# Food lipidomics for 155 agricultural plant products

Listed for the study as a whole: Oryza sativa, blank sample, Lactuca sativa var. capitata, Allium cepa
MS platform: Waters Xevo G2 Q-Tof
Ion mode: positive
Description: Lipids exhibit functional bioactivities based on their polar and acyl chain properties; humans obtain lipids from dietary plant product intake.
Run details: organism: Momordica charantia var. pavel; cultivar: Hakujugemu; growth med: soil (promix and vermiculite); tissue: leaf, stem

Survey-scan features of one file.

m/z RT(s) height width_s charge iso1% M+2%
171.147 678 5.6e2 2 - - -
207.161 678 4.9e2 2 - - -
894.519 678 4.7e2 1 - - -
129.102 678 4.3e2 3 - - -
392.288 679 6.6e2 8 - - -
427.378 679 5.7e2 2 - - -
217.109 679 3.4e2 1 - - -
871.591 679 7.3e2 2 - - -
1321.122 679 4.2e2 3 - - -
391.294 679 6.3e2 2 - - -
871.551 679 5.7e2 2 - - -
301.214 679 4.7e2 3 - - -
895.551 680 4.2e2 2 - - -
427.389 680 4.0e2 2 - - -
573.491 680 3.7e2 2 - - -
695.453 680 3.5e2 2 - - -
125.105 680 5.9e2 4 - - -
872.569 680 4.3e2 2 - - -
279.158 680 4.2e2 1 - - -
209.083 680 4.2e2 3 - - -
1322.139 680 3.7e2 2 - - -
688.492 680 1.2e3 5 - - -
450.344 680 3.8e2 3 - - -
170.154 680 6.0e2 2 - - -
128.108 681 1.3e3 6 - - -
536.438 681 4.7e2 2 - - -
871.568 681 8.7e2 1 - - -
125.109 681 6.1e2 3 - - -
156.137 681 5.3e2 4 - - -
427.371 681 4.8e2 3 - - -
155.116 681 8.9e2 5 - - -
1321.138 681 8.4e2 3 - - -
1247.093 681 4.8e2 3 - - -
409.374 681 4.0e2 3 - - -
536.451 681 3.5e2 3 - - -
171.150 682 6.2e2 1 - - -
690.488 682 5.6e2 3 - - -
1321.166 682 4.5e2 3 - - -
151.123 682 6.0e2 10 - - -
712.499 682 5.3e2 3 - - -
155.120 682 4.7e2 2 - - -
137.108 682 3.4e2 2 - - -
871.580 682 1.0e3 3 - - -
693.449 683 5.7e2 2 - - -
1246.061 683 1.2e3 3 1 44 -
190.959 683 7.5e2 9 - - -
1320.111 683 4.5e2 2 - - -
893.561 683 5.0e2 2 - - -
1322.147 683 4.7e2 2 - - -
710.459 683 4.2e2 2 - - -
199.178 683 4.0e2 2 - - -
409.381 683 3.6e2 5 - - -
688.495 684 8.6e2 3 - - -
301.217 684 3.5e2 5 - - -
1321.116 684 7.0e2 4 - - -
207.157 684 5.1e2 2 - - -
714.513 684 4.0e2 3 - - -
219.174 684 3.6e2 2 - - -
167.036 684 3.4e2 2 - - -
756.554 684 4.1e2 2 1 44 -
871.565 684 7.7e2 1 - - -
893.545 684 7.5e2 4 - - -
137.101 684 3.6e2 1 - - -
199.165 684 3.5e2 2 - - -
301.209 685 4.1e2 2 - - -
716.514 685 6.8e2 2 - - -
450.354 685 3.7e2 1 - - -
147.932 686 1.1e3 16 - - -
171.149 686 6.6e2 4 - - -
714.523 686 4.0e2 2 - - -
1195.135 687 3.8e2 4 - - -
712.486 687 3.5e2 2 - - -
894.533 688 4.1e2 3 - - -
156.137 688 3.6e2 5 - - -
190.955 688 7.6e2 3 - - -
207.160 688 4.8e2 2 - - -
872.580 688 7.3e2 6 - - -
536.444 688 6.1e2 3 - - -
690.509 688 6.0e2 5 - - -
129.104 688 6.0e2 2 - - -
716.522 688 3.9e2 3 - - -
219.176 688 3.6e2 5 - - -
155.112 688 4.4e2 2 - - -
170.157 688 4.0e2 1 - - -
688.485 689 1.3e3 6 - - -
710.489 689 5.9e2 3 - - -
171.149 689 4.6e2 2 - - -
450.350 689 3.5e2 3 - - -
170.129 689 1.6e3 28 - - -
301.216 689 6.6e2 2 - - -
710.457 689 5.2e2 2 - - -
871.571 689 1.0e3 6 - - -
714.506 689 4.0e2 3 - - -
139.123 689 6.2e2 8 - - -
155.121 689 5.4e2 2 - - -
1246.082 689 4.0e2 2 - - -
169.132 690 1.3e3 3 - - -
891.903 690 5.1e2 2 - - -
171.145 690 4.7e2 2 - - -
536.437 690 3.8e2 3 - - -
